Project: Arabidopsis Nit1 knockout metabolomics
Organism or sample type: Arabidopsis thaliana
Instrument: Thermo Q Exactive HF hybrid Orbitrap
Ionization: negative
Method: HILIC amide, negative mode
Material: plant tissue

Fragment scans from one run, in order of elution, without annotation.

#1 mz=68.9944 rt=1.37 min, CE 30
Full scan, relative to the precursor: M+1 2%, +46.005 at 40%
"68.994","100"

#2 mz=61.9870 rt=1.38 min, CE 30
"61.987","100"

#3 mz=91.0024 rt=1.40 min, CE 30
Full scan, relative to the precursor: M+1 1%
"86.533","96" "77.032","100" "51.731","86" "51.530","86"

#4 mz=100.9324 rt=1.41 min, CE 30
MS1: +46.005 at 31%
"100.932","100" "73.028","12" "59.013","8"

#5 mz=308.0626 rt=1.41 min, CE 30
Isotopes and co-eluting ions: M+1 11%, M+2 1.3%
"61.987","100"

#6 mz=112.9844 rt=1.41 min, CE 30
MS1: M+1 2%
"112.985","5" "68.994","100"

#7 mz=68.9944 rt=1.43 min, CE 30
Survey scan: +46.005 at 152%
"68.994","100"

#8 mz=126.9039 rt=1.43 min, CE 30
"126.932","1" "126.904","100" "126.881","1"

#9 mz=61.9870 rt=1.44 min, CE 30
"61.987","100"

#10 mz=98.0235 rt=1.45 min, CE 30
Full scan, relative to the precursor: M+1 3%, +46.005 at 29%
"98.024","100" "90.436","5" "51.432","5"

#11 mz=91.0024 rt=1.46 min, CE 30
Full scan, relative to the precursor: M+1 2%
"81.384","88" "74.700","89" "61.729","100" "53.159","99"

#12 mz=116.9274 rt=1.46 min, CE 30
"116.927","100" "99.925","16" "82.915","1" "73.028","7" "59.013","1"

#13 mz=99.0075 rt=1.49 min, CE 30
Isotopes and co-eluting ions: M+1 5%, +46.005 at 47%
"99.007","16" "71.012","100"

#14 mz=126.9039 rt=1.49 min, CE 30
"126.904","100" "80.964","4" "79.956","4"

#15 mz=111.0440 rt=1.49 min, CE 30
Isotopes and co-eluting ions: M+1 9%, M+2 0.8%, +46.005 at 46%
"111.044","100" "108.887","14" "101.096","12" "83.013","67"

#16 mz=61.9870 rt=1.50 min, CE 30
"61.987","100"

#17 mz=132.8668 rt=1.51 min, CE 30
"132.867","100" "115.003","8" "111.858","1" "102.069","1" "71.012","2"

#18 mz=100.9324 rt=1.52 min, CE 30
"100.932","100" "74.944","1" "73.028","4" "59.012","2" "57.033","3"

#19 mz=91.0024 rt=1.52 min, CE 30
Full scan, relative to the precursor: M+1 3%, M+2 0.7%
"85.305","85" "71.824","100" "67.635","95" "55.991","86" "51.524","85"

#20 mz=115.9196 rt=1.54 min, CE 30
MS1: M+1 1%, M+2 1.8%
"115.920","100" "92.944","19" "71.013","23"

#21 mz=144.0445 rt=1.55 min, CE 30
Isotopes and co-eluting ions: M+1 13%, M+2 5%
"144.045","100" "73.960","1"

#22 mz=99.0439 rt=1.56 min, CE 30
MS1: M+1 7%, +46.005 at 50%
"71.012","100"

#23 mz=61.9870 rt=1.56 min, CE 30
"61.987","100"

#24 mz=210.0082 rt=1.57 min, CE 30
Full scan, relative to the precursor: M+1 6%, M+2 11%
"201.119","100" "180.980","91" "145.012","81" "63.961","87"

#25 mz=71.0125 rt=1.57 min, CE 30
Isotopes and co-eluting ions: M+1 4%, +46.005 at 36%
"71.013","100" "53.002","4"

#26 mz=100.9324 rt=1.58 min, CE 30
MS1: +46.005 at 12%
"100.932","100" "73.028","4" "66.995","1" "59.012","2"

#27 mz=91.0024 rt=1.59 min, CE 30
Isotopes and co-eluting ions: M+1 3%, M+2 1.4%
"64.484","90" "57.021","100"

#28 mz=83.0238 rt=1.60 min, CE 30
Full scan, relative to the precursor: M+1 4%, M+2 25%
"83.024","100" "70.936","1" "66.958","8"

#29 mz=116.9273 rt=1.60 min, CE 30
"116.927","100" "99.924","17" "73.028","1" "59.013","2"

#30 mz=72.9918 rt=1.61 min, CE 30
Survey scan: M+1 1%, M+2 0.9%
"72.992","100" "60.479","3" "58.997","3" "50.670","3"

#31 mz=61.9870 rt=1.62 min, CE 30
"61.987","100"

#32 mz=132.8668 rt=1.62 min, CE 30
"132.867","100" "115.003","4" "72.992","1" "71.013","2"

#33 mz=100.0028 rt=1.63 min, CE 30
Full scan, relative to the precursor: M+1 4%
"72.992","100" "71.113","4" "52.390","4"

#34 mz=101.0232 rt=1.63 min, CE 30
"101.023","31" "73.028","100" "59.012","63" "51.052","15"

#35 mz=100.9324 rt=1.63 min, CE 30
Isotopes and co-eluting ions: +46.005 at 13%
"100.932","100" "73.028","9" "71.012","1" "59.012","4"

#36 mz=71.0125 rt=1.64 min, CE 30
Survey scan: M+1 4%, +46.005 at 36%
"71.013","100" "53.002","4" "51.491","3"

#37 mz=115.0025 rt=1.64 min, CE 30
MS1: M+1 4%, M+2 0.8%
"115.002","10" "71.013","100"

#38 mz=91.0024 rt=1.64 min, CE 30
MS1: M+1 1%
"76.136","86" "60.171","82" "58.953","100" "53.234","72"

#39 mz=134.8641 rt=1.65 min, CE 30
"134.893","12" "134.864","100"

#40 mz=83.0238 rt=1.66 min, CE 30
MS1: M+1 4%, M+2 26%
"83.024","100" "66.958","16"
